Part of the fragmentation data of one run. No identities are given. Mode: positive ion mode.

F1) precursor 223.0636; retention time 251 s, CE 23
223.063; 100,
59.972; 8

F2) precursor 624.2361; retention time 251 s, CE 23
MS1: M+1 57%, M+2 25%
563.994; 39,
476.714; 38,
295.103; 73,
239.094; 47,
184.073; 100,
140.887; 34,
72.986; 34

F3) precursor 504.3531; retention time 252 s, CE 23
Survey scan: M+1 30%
476.509; 46,
439.122; 51,
416.038; 100,
363.283; 88,
314.734; 60,
299.062; 74,
298.304; 58,
121.151; 52,
107.998; 55,
102.128; 61

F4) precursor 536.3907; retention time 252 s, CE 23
536.396; 100,
503.109; 21,
470.479; 12,
415.035; 28,
391.889; 11,
299.062; 84,
281.051; 25,
262.893; 10,
198.165; 10,
184.074; 20,
132.021; 11

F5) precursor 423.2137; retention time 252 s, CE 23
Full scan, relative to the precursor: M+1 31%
423.213; 100,
420.949; 4,
413.782; 5,
281.746; 4,
85.900; 4,
82.043; 4,
67.879; 4,
51.020; 5

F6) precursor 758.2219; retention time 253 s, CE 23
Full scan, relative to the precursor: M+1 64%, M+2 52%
758.221; 9,
673.315; 5,
503.107; 59,
429.089; 74,
415.037; 42,
369.122; 4,
359.028; 41,
355.069; 45,
341.020; 9,
299.062; 100,
295.103; 7,
281.051; 39,
239.095; 25,
225.043; 10,
221.085; 20,
167.056; 7,
149.045; 3,
80.948; 4

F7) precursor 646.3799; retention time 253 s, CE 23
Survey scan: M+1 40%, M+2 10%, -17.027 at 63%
522.363; 20,
372.426; 18,
184.073; 100,
183.135; 18,
145.002; 18,
141.161; 17,
133.086; 27,
76.957; 19

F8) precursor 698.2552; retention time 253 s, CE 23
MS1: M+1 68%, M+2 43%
629.246; 31,
369.123; 93,
296.761; 30,
295.103; 93,
261.797; 29,
239.095; 100,
225.043; 44,
221.084; 68,
166.130; 36

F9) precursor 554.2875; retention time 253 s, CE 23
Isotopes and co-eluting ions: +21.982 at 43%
433.135; 5,
426.226; 4,
413.269; 100,
340.378; 5,
207.975; 4,
205.184; 5,
71.908; 4

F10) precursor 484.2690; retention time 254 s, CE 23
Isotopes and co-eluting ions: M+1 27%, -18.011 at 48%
212.891; 88,
193.813; 91,
102.937; 100,
89.060; 84,
82.920; 84,
68.974; 80

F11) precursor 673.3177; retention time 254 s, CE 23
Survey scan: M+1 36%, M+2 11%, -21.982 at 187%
673.317; 100,
655.306; 4,
599.245; 5,
574.438; 1,
555.254; 25,
554.655; 1,
499.190; 4,
481.180; 17,
468.555; 1,
439.168; 1,
407.110; 1,
399.082; 1,
387.176; 2,
302.757; 1,
297.135; 1,
218.863; 1,
155.042; 1,
79.928; 1

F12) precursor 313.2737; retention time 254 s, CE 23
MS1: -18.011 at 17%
313.273; 100,
299.063; 19,
281.050; 19,
264.702; 12,
253.195; 15,
135.086; 12,
63.035; 11

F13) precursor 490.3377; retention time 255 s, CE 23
468.139; 93,
400.087; 76,
385.459; 93,
326.339; 72,
267.098; 77,
233.061; 84,
214.036; 75,
105.869; 100,
99.871; 75,
71.023; 83

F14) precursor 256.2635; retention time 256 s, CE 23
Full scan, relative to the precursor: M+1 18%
256.263; 100

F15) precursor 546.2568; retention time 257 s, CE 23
546.256; 100,
485.203; 2,
368.843; 1,
284.950; 1,
255.958; 1,
207.998; 1,
184.074; 9,
167.980; 1,
165.046; 1,
75.876; 1

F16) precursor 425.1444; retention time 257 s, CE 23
369.152; 7,
365.193; 100,
313.019; 10,
295.009; 54,
283.130; 7,
281.136; 13,
276.998; 8,
267.013; 27,
249.003; 38,
223.024; 33,
57.070; 7

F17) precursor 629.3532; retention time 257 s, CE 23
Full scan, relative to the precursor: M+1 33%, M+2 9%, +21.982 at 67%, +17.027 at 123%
546.258; 100,
512.189; 70,
481.181; 63,
291.842; 60,
202.089; 90,
200.843; 54,
185.066; 55,
184.073; 59,
82.066; 52

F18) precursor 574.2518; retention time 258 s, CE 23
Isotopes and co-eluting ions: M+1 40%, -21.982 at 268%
574.251; 100,
528.244; 11,
506.264; 5,
463.221; 7,
299.284; 2,
298.369; 2,
225.260; 2,
184.073; 5,
170.924; 2,
131.115; 2,
73.924; 2

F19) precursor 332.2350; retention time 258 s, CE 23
272.897; 82,
93.860; 82,
56.036; 100

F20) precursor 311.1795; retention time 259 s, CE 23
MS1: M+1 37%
311.180; 65,
214.776; 41,
207.117; 53,
200.061; 36,
105.070; 100,
91.054; 42,
66.098; 49,
58.937; 35

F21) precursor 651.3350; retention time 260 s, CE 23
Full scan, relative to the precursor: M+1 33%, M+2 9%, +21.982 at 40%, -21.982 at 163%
626.479; 67,
579.265; 100,
367.252; 63,
184.074; 76,
121.849; 64,
120.867; 67

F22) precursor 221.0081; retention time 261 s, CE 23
221.008; 39,
192.850; 35,
90.977; 100,
88.978; 41

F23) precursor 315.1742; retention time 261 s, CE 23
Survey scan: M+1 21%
312.161; 100,
270.159; 90,
205.842; 100,
122.907; 97

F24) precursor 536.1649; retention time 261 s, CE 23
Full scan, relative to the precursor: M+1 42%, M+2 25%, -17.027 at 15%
503.107; 34,
443.940; 20,
415.037; 52,
363.262; 18,
299.062; 100,
281.049; 23,
279.185; 17,
184.074; 52,
167.158; 19,
137.024; 21,
99.060; 19

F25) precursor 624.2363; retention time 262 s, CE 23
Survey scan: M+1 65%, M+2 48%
419.701; 13,
321.014; 11,
302.971; 11,
295.103; 13,
281.842; 11,
235.926; 10,
222.276; 10,
221.084; 12,
185.077; 16,
184.948; 12,
184.073; 100

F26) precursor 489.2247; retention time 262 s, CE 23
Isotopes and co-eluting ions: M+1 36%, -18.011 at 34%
489.225; 100,
418.998; 4,
327.058; 3,
310.076; 3,
90.994; 3,
67.026; 3,
58.947; 2

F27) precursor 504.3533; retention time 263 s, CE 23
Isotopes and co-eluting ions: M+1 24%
469.099; 19,
469.054; 18,
416.038; 25,
363.289; 100,
360.028; 21,
299.061; 20,
129.003; 17,
73.954; 18,
66.029; 17,
65.916; 17

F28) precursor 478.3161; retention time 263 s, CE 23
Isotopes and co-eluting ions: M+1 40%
337.275; 100,
179.427; 60,
144.994; 41,
117.179; 45,
104.553; 43,
74.813; 42,
69.554; 39,
57.100; 40,
54.243; 42,
53.386; 42

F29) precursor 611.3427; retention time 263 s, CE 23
548.673; 5,
437.258; 5,
416.038; 5,
415.038; 6,
357.067; 18,
356.070; 100,
355.070; 69,
313.021; 5,
300.063; 8,
299.062; 9,
295.008; 7,
293.307; 4,
244.205; 4,
239.095; 18,
221.084; 15,
184.073; 10,
149.045; 5,
128.003; 5

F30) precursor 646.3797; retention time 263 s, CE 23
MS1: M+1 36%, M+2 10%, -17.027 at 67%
453.727; 12,
184.073; 100,
133.085; 14,
71.910; 10

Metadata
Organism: Homo sapiens
MS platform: Thermo Orbitrap Exploris 240
Preparation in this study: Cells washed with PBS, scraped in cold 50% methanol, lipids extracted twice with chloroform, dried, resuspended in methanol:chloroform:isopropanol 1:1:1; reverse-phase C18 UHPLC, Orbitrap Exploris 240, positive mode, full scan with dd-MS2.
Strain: HFF-hTERT fibroblasts
Time: 72 hours post infection
Treatment: mock infection
Material: cultured fibroblast cells
Run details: infection status: Uninfected
Dataset: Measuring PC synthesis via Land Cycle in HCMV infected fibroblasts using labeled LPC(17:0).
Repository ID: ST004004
